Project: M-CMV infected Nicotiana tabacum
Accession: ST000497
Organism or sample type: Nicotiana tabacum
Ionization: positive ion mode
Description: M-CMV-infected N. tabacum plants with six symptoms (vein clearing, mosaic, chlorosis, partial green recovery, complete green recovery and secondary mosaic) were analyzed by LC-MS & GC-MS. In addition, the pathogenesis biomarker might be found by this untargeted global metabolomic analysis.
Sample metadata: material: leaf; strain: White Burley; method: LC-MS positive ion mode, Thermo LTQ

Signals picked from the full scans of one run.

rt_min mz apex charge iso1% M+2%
6.17 984.3 2.0e4 - - -
6.17 860.1 1.8e4 - - -
6.17 301.3 1.7e4 - - -
6.17 987.9 1.7e4 - - -
6.17 730.2 1.6e4 - - -
6.17 857.8 1.5e4 - - -
6.17 682.4 1.4e4 - - -
6.17 867.9 1.3e4 - - -
6.17 819.8 1.3e4 - - -
6.17 807.6 1.2e4 - - -
6.17 946.7 1.2e4 - - -
6.17 789.8 1.1e4 - - -
6.17 348.3 1.1e4 - - -
6.18 850.7 3.6e4 1 86 -
6.18 786.2 1.5e4 - - -
6.18 758.2 1.2e4 - - -
6.18 886.6 6.0e4 - - -
6.18 671.6 5.4e4 - - -
6.18 908.9 4.6e4 1 76 -
6.18 910.3 3.2e4 - - -
6.18 936.7 2.7e4 - - -
6.18 863.6 2.6e4 - - -
6.18 646.7 2.6e4 - - -
6.18 937.4 2.5e4 - - -
6.18 938.1 2.5e4 - - -
6.18 954.4 2.0e4 - - -
6.18 985.4 2.0e4 - - -
6.18 368.8 1.9e4 - - -
6.18 998.0 1.4e4 - - -
6.18 677.6 1.2e4 - - -
6.18 922.8 1.2e4 - - -
6.18 537.2 1.1e4 - - -
6.18 925.0 1.1e4 - - -
6.19 664.5 6.1e4 - - -
6.19 906.8 5.9e4 - - -
6.19 705.8 4.0e4 - - -
6.19 982.2 3.2e4 - - -
6.19 980.2 3.2e4 - - -
6.19 917.8 2.1e4 - - -
6.19 793.9 1.7e4 - - -
